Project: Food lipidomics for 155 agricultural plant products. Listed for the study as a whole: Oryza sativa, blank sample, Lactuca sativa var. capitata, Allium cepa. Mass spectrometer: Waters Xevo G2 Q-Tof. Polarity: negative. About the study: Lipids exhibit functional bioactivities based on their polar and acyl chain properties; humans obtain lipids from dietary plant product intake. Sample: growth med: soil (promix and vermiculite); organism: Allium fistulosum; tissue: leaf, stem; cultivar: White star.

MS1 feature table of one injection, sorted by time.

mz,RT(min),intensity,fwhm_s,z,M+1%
944.7603,7.71,2.0e2,3,-,-
561.5629,7.72,2.0e2,2,-,-
939.5567,7.72,2.0e2,3,-,-
1445.9317,7.72,3.6e2,2,-,-
121.0420,7.72,3.0e2,3,-,-
970.7863,7.73,7.1e2,3,-,-
691.4441,7.73,2.5e2,2,-,-
159.9771,7.73,2.4e2,3,-,-
943.7524,7.73,2.5e2,3,-,-
322.7142,7.74,4.0e2,3,-,-
320.7255,7.74,3.5e2,2,-,-
961.7482,7.74,2.3e2,4,-,-
123.0560,7.74,4.2e2,3,-,-
947.7464,7.74,3.3e2,2,-,-
101.9362,7.74,3.0e2,2,-,-
958.7748,7.74,6.8e2,2,-,-
159.9740,7.74,3.8e2,2,-,-
937.5311,7.75,4.2e2,9,1,74
863.6820,7.75,3.2e2,3,-,-
187.9457,7.75,2.4e2,1,-,-
197.8076,7.75,7.4e2,4,-,-
1021.8130,7.75,7.3e2,1,-,-
199.8044,7.75,3.2e2,2,-,-
1011.7986,7.76,6.6e2,4,-,-
320.7183,7.76,2.8e2,2,-,-
672.4641,7.77,3.9e2,9,-,-
1012.7789,7.77,3.0e2,3,-,-
959.7821,7.77,5.3e2,2,-,-
134.0350,7.77,3.0e2,5,-,-
318.7131,7.77,2.7e2,3,-,-
793.4205,7.77,2.2e2,3,-,-
698.4767,7.77,2.0e2,1,-,-
673.4716,7.77,4.9e2,1,-,-
691.4278,7.77,3.8e2,2,-,-
162.8958,7.77,3.7e2,2,-,-
1013.8037,7.77,3.6e2,2,-,-
1447.9567,7.77,2.8e2,3,-,-
1023.8191,7.77,2.0e2,3,-,-
756.4271,7.78,2.5e2,2,-,-
150.0658,7.78,2.1e2,1,-,-
221.8463,7.78,4.8e2,2,-,-
802.5566,7.78,2.5e2,2,-,-
201.8068,7.78,2.0e2,4,-,-
696.4676,7.79,4.1e2,6,-,-
1447.9826,7.79,2.6e2,7,-,-
951.5061,7.79,2.6e2,3,-,-
691.4431,7.79,2.1e2,7,-,-
752.7239,7.80,5.0e2,6,-,-
144.8837,7.80,4.4e2,5,-,-
752.7111,7.81,3.8e2,4,-,-
1012.7971,7.81,3.2e2,3,-,-
747.6093,7.83,7.9e2,4,-,-
795.6377,7.83,1.9e2,4,-,-
162.8443,7.84,2.1e2,5,-,-
219.8475,7.85,6.5e2,6,-,-
199.8082,7.85,5.0e2,8,-,-
947.7329,7.85,4.8e2,4,-,-
255.8235,7.85,2.8e2,7,-,-
870.6286,7.85,2.4e2,4,-,-
670.4589,7.86,4.5e2,3,-,-
137.0074,7.88,5.0e2,4,-,-
221.8487,7.88,2.4e2,6,-,-
951.5102,7.88,2.0e2,2,-,-
938.5394,7.89,3.9e2,2,-,-
261.8941,7.89,3.1e2,4,-,-
123.0576,7.89,2.9e2,4,-,-
673.4851,7.89,2.1e2,4,-,-
587.5671,7.90,3.0e2,2,-,-
255.8183,7.90,2.8e2,3,-,-
137.0038,7.90,2.3e2,3,-,-
870.6271,7.91,2.2e2,1,1,55
696.4767,7.91,4.1e2,4,-,-
670.4486,7.91,3.3e2,3,-,-
139.0131,7.91,1.9e2,2,-,-
672.4754,7.92,5.9e2,7,-,-
159.9742,7.92,3.1e2,3,-,-
694.4572,7.92,4.2e2,3,-,-
106.0414,7.92,3.4e2,1,-,-
127.0530,7.92,3.1e2,3,-,-
144.8829,7.92,4.2e2,2,-,-
322.7166,7.93,3.9e2,2,-,-
144.8730,7.93,4.9e2,1,-,-
195.8124,7.94,8.2e2,5,-,-
221.8450,7.94,5.5e2,3,-,-
257.8196,7.94,3.7e2,5,-,-
964.7749,7.94,2.7e2,3,-,-
123.0548,7.94,2.4e2,3,-,-
767.4124,7.94,2.2e2,6,-,-
691.4414,7.94,4.8e2,5,-,-
692.4329,7.94,2.3e2,4,-,-
988.7957,7.95,5.5e2,4,-,-
937.5299,7.95,2.9e2,2,-,-
255.8261,7.95,2.7e2,3,-,-
137.0384,7.95,2.0e2,2,-,-
1447.9585,7.95,4.4e2,3,1,64
148.0501,7.95,2.5e2,2,-,-
318.7214,7.96,3.5e2,1,-,-
965.7720,7.96,1.9e2,2,-,-
988.7777,7.97,4.0e2,3,-,-
134.0389,7.97,2.6e2,2,-,-
144.8807,7.97,4.4e2,1,-,-
989.7933,7.97,3.4e2,3,-,-
110.0374,7.97,2.2e2,3,-,-
1023.7658,7.97,2.2e2,3,-,-
187.9435,7.98,3.4e2,2,-,-
1445.9331,7.98,2.4e2,1,-,-
669.4632,7.99,8.2e2,2,1,33
697.4737,8.00,3.7e2,2,-,-
151.0535,8.00,2.7e2,2,-,-
255.8222,8.00,2.4e2,3,-,-
1003.8514,8.00,2.1e2,2,-,-
150.0669,8.00,2.1e2,3,-,-
961.7567,8.00,7.2e2,1,-,-
195.8085,8.00,5.6e2,2,-,-
134.0352,8.00,3.7e2,1,-,-
691.4271,8.00,2.9e2,3,-,-
320.7163,8.01,3.3e2,3,-,-
221.8439,8.01,7.2e2,5,-,-
157.9291,8.01,3.4e2,1,-,-
734.4648,8.01,2.9e2,2,-,-
124.0565,8.02,4.7e2,2,-,-
142.8805,8.02,2.3e2,2,-,-
136.0529,8.02,2.3e2,2,-,-
297.8719,8.02,2.0e2,2,-,-
113.0337,8.02,2.3e2,2,-,-
231.9291,8.03,5.0e2,2,-,-
670.4466,8.03,4.7e2,4,-,-
101.9346,8.03,2.6e2,3,-,-
691.4372,8.03,3.9e2,1,-,-
199.8043,8.03,3.1e2,4,-,-
221.8374,8.03,2.5e2,4,-,-
697.4875,8.04,4.2e2,3,-,-
130.0439,8.04,4.9e2,1,-,-
134.0368,8.05,4.2e2,2,-,-
142.8839,8.05,3.7e2,1,-,-
144.8782,8.05,7.5e2,2,-,-
226.8973,8.05,2.3e2,2,-,-
219.8478,8.06,6.1e2,2,-,-
255.8245,8.06,3.3e2,2,-,-
673.4764,8.06,2.2e2,2,-,-
148.0489,8.06,2.1e2,2,-,-
134.8940,8.06,2.5e2,2,-,-
123.0545,8.07,3.1e2,2,-,-
871.6240,8.07,2.2e2,3,-,-
320.7207,8.07,3.9e2,2,-,-
870.6069,8.08,2.0e2,2,-,-
670.4570,8.08,4.3e2,2,-,-
127.0504,8.08,4.4e2,1,-,-
101.9359,8.09,3.9e2,2,-,-
124.0500,8.09,2.4e2,2,-,-
826.5534,8.09,2.3e2,2,-,-
195.8136,8.10,6.7e2,3,-,-
219.8440,8.10,5.6e2,5,-,-
160.8423,8.10,2.2e2,3,-,-
219.8473,8.10,4.5e2,3,-,-
939.5497,8.10,3.7e2,1,-,-
938.5409,8.10,3.3e2,3,-,-
143.9540,8.10,2.3e2,2,-,-
691.4345,8.11,3.4e2,3,-,-
195.8106,8.11,6.8e2,3,-,-
694.4566,8.11,2.6e2,3,-,-
673.4746,8.11,2.2e2,2,-,-
139.0022,8.12,3.2e2,2,-,-
322.7114,8.12,3.8e2,3,-,-
144.8763,8.13,5.8e2,2,-,-
696.4742,8.13,4.0e2,3,-,-
101.9322,8.13,3.1e2,2,-,-
693.4491,8.13,6.1e2,8,-,-
937.5449,8.13,2.7e2,3,-,-
1003.8458,8.13,2.5e2,4,-,-
1049.8602,8.13,2.0e2,3,-,-
137.0277,8.14,2.2e2,2,-,-
699.5021,8.14,2.1e2,3,-,-
975.8230,8.15,2.0e2,2,-,-
697.4801,8.15,5.5e2,4,1,55
952.5176,8.15,3.5e2,4,-,-
139.0112,8.15,2.0e2,2,-,-
1089.8260,8.16,2.0e2,1,-,-
1004.8666,8.16,2.2e2,3,-,-
1448.9702,8.16,2.3e2,4,-,-
127.0493,8.17,2.2e2,2,-,-
802.5537,8.17,2.2e2,4,-,-
1049.8536,8.17,4.0e2,2,-,-
951.5277,8.17,3.0e2,3,-,-
694.4647,8.17,2.6e2,1,-,-
697.4893,8.18,3.9e2,5,-,-
144.8823,8.19,6.2e2,2,-,-
870.6063,8.19,2.8e2,2,-,-
320.7152,8.19,2.5e2,2,-,-
231.9297,8.19,2.1e2,2,-,-
673.4865,8.19,2.2e2,3,-,-
255.8217,8.19,2.2e2,2,-,-
221.8441,8.20,4.2e2,4,-,-
199.8061,8.20,4.3e2,6,-,-
263.8850,8.20,3.0e2,1,-,-
157.9346,8.20,1.9e2,1,-,-
142.8779,8.21,3.2e2,2,-,-
101.9339,8.21,4.0e2,3,-,-
142.8815,8.21,3.5e2,9,-,-
793.4157,8.21,2.8e2,2,-,-
106.0398,8.22,4.4e2,1,-,-
748.6144,8.22,2.0e2,2,-,-
160.8441,8.22,1.9e2,4,-,-
672.4683,8.22,5.5e2,6,-,-
691.4374,8.23,3.1e2,4,-,-
159.9797,8.23,2.3e2,5,-,-
199.8103,8.24,7.0e2,2,-,-
144.8801,8.25,5.1e2,3,-,-
800.5520,8.25,2.0e2,2,-,-
106.0416,8.25,2.8e2,2,-,-
219.8446,8.26,4.1e2,2,-,-
142.8833,8.26,3.3e2,1,-,-
107.0226,8.26,3.2e2,2,-,-
697.4725,8.26,6.0e2,1,-,-
123.0538,8.26,2.4e2,4,-,-
182.8339,8.26,2.2e2,4,-,-
591.6124,8.26,1.9e2,3,-,-
976.8322,8.27,2.4e2,2,-,-
975.8256,8.28,3.4e2,3,-,-
226.8955,8.28,2.8e2,2,-,-
110.0394,8.28,2.2e2,3,-,-
673.4772,8.29,3.3e2,2,-,-
221.8413,8.29,2.9e2,3,-,-
670.4608,8.29,4.5e2,2,-,-
101.9375,8.30,2.5e2,3,-,-
761.4430,8.30,2.0e2,2,-,-
1448.9675,8.30,2.5e2,2,-,-
124.0505,8.30,2.4e2,5,-,-
197.8074,8.30,7.9e2,6,-,-
138.0177,8.30,4.7e2,2,-,-
255.8208,8.30,2.7e2,2,-,-
780.7488,8.31,6.5e2,3,-,-
123.0592,8.31,2.2e2,3,-,-
257.8168,8.32,2.2e2,2,-,-
219.8491,8.32,4.6e2,4,-,-
130.0399,8.32,2.7e2,4,-,-
697.4883,8.33,4.5e2,3,-,-
106.0413,8.33,3.7e2,2,-,-
195.8114,8.33,8.4e2,12,-,-
199.8082,8.33,4.0e2,4,-,-
134.0367,8.33,2.0e2,2,-,-
937.5347,8.33,3.6e2,3,-,-
1088.8222,8.33,2.3e2,2,-,-
672.4705,8.34,4.2e2,2,-,-
670.4593,8.34,4.3e2,3,-,-
123.0566,8.35,2.3e2,4,-,-
696.4660,8.35,5.8e2,4,-,-
144.8819,8.35,5.2e2,4,-,-
221.8432,8.35,2.7e2,3,-,-
1021.8205,8.36,4.1e2,2,-,-
101.9369,8.37,4.0e2,2,-,-
139.0071,8.37,3.3e2,2,-,-
485.2917,8.37,2.7e2,4,-,-
255.8286,8.37,2.4e2,2,-,-
106.0405,8.38,2.9e2,3,-,-
694.4526,8.38,2.6e2,1,-,-
670.4491,8.38,7.0e2,2,-,-
199.8052,8.39,3.7e2,3,-,-
324.7191,8.39,2.8e2,2,-,-
159.9805,8.39,2.2e2,3,-,-
1022.8059,8.39,6.4e2,3,1,29
1011.8060,8.39,3.8e2,4,-,-
938.5349,8.39,3.1e2,6,-,-
146.9632,8.40,3.9e2,2,-,-
201.9562,8.40,1.9e2,2,-,-
187.9388,8.40,2.9e2,4,-,-
1022.8270,8.42,4.2e2,4,1,56
144.8843,8.42,3.1e2,3,-,-
1000.8310,8.42,2.6e2,3,-,-
999.8290,8.42,2.5e2,4,-,-
106.0438,8.42,2.8e2,1,-,-
159.9753,8.42,2.5e2,2,-,-
142.8806,8.43,4.7e2,1,-,-
219.8457,8.44,5.7e2,5,-,-
694.4629,8.44,3.2e2,2,-,-
673.4819,8.44,2.1e2,3,-,-
696.4629,8.45,6.2e2,3,-,-
692.4463,8.45,2.5e2,1,-,-
115.9261,8.45,2.6e2,2,-,-
159.9832,8.45,2.1e2,2,-,-
691.4298,8.46,3.9e2,3,-,-
123.0567,8.46,3.0e2,5,-,-
187.9456,8.46,4.4e2,2,-,-
124.0499,8.46,2.2e2,3,-,-
156.8927,8.46,4.7e2,3,-,-
221.8405,8.46,4.0e2,1,-,-
144.9250,8.46,2.2e2,4,-,-
697.4811,8.47,5.6e2,3,-,-
199.8071,8.47,3.9e2,4,-,-
255.8253,8.47,2.9e2,3,-,-
257.8163,8.47,2.6e2,3,-,-
106.0449,8.47,3.1e2,2,-,-
951.5183,8.47,2.1e2,2,-,-
182.8371,8.48,3.1e2,2,-,-
226.8980,8.48,1.9e2,2,-,-
670.4512,8.48,4.3e2,7,-,-
826.5713,8.48,2.0e2,3,-,-
160.8459,8.49,3.6e2,1,-,-
696.4642,8.50,5.9e2,1,-,-
299.8647,8.50,3.2e2,2,-,-
142.8860,8.50,2.9e2,2,-,-
106.0397,8.50,3.2e2,1,-,-
121.0374,8.51,2.3e2,3,-,-
122.0343,8.51,2.7e2,2,-,-
101.9339,8.52,2.7e2,3,-,-
937.5401,8.54,4.8e2,3,-,-
255.8250,8.54,3.2e2,3,-,-
123.0569,8.54,3.0e2,2,-,-
698.4821,8.55,1.9e2,3,-,-
195.8111,8.55,6.6e2,6,-,-
324.7140,8.55,2.5e2,2,-,-
697.4730,8.56,3.4e2,2,-,-
174.9537,8.56,2.0e2,1,-,-
320.7188,8.57,3.0e2,5,-,-
187.9401,8.57,2.3e2,6,-,-
144.8775,8.57,4.1e2,3,-,-
106.0416,8.57,2.2e2,2,-,-
134.0349,8.57,1.9e2,3,-,-
693.4548,8.58,5.0e2,3,-,-
691.4336,8.58,3.3e2,6,-,-
952.5065,8.58,1.9e2,2,-,-
670.4546,8.59,4.0e2,3,-,-
870.6190,8.59,2.5e2,1,-,-
698.4882,8.59,2.4e2,3,-,-
937.5246,8.59,1.9e2,1,-,-
195.8154,8.60,3.6e2,2,-,-
120.0585,8.60,2.2e2,3,-,-
226.8972,8.61,4.2e2,1,-,-
142.8820,8.61,4.2e2,4,-,-
324.7161,8.61,2.5e2,2,-,-
199.8102,8.62,3.4e2,2,-,-
1447.9796,8.62,3.3e2,2,-,-
240.8683,8.62,2.0e2,2,-,-
157.9319,8.62,1.9e2,4,-,-
322.7209,8.63,3.2e2,3,-,-
756.4577,8.65,2.0e2,2,-,-
937.5461,8.65,3.5e2,2,-,-
142.8857,8.65,3.3e2,2,-,-
261.8947,8.65,1.9e2,2,-,-
144.8799,8.65,5.5e2,2,-,-
698.4704,8.65,2.9e2,3,-,-
322.9567,8.66,2.5e2,2,-,-
113.0016,8.66,2.0e2,2,-,-
221.8444,8.67,4.4e2,6,-,-
106.0420,8.67,3.3e2,4,-,-
201.8018,8.67,2.6e2,4,-,-
136.0514,8.67,2.3e2,1,-,-
939.5413,8.67,2.2e2,2,-,-
732.4484,8.67,2.1e2,2,-,-
698.4870,8.68,3.7e2,3,-,-
937.8616,8.68,2.2e2,2,-,-
124.0479,8.68,2.0e2,3,-,-
693.4479,8.68,5.5e2,3,-,-
938.5271,8.68,2.9e2,3,-,-
101.9367,8.68,2.4e2,2,-,-
696.4711,8.69,6.1e2,6,-,-
432.6301,8.69,3.1e2,2,-,-
951.5051,8.69,3.4e2,6,1,36
1447.9859,8.69,2.1e2,2,-,-
199.8049,8.70,4.5e2,1,-,-
150.0644,8.70,2.4e2,3,-,-
691.4408,8.70,5.3e2,3,-,-
324.7177,8.71,2.1e2,2,-,-
494.1011,8.71,4.9e2,2,-,-
144.8789,8.71,4.6e2,3,-,-
142.8862,8.71,3.5e2,3,-,-
694.4566,8.71,2.6e2,5,-,-
674.4860,8.71,2.0e2,1,-,-
670.4534,8.72,6.2e2,5,-,-
142.8822,8.72,4.2e2,2,-,-
938.5483,8.72,4.0e2,2,-,-
698.4940,8.72,3.2e2,2,-,-
137.0130,8.72,2.8e2,3,-,-
322.7238,8.72,3.1e2,3,-,-
1449.9773,8.72,2.0e2,2,-,-
693.4488,8.73,8.1e2,4,-,-
112.9986,8.73,2.5e2,3,-,-
976.8136,8.73,4.1e2,2,-,-
144.8857,8.73,3.6e2,3,-,-
691.4435,8.74,6.0e2,2,-,-
932.7911,8.74,2.7e2,2,-,-
123.0567,8.74,2.7e2,2,-,-
931.7907,8.74,2.5e2,2,-,-
182.8395,8.75,3.5e2,2,-,-
947.7841,8.75,2.0e2,2,-,-
187.9411,8.76,4.2e2,3,-,-
110.0423,8.76,2.1e2,2,-,-
975.8131,8.76,6.1e2,5,-,-
946.7732,8.76,3.0e2,2,-,-
231.9325,8.76,2.6e2,2,-,-
257.8201,8.76,2.4e2,3,-,-
101.9360,8.77,7.0e2,1,-,-
124.0521,8.77,2.4e2,4,-,-
870.5996,8.77,2.8e2,2,-,-
951.5051,8.78,3.4e2,2,-,-
952.5272,8.78,2.9e2,3,-,-
672.4663,8.78,5.1e2,1,1,45
199.8037,8.79,4.5e2,2,-,-
618.6226,8.79,2.2e2,3,-,-
157.9315,8.79,4.6e2,1,-,-
